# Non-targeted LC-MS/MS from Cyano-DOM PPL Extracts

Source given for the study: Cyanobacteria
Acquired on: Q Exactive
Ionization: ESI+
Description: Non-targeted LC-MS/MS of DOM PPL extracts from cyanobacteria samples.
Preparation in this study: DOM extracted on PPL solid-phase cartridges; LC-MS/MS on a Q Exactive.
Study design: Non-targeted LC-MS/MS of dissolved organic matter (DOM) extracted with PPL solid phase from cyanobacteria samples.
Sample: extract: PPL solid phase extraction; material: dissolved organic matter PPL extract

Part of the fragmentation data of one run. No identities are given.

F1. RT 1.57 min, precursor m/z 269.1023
• 137.0660/84
• 136.0618/100
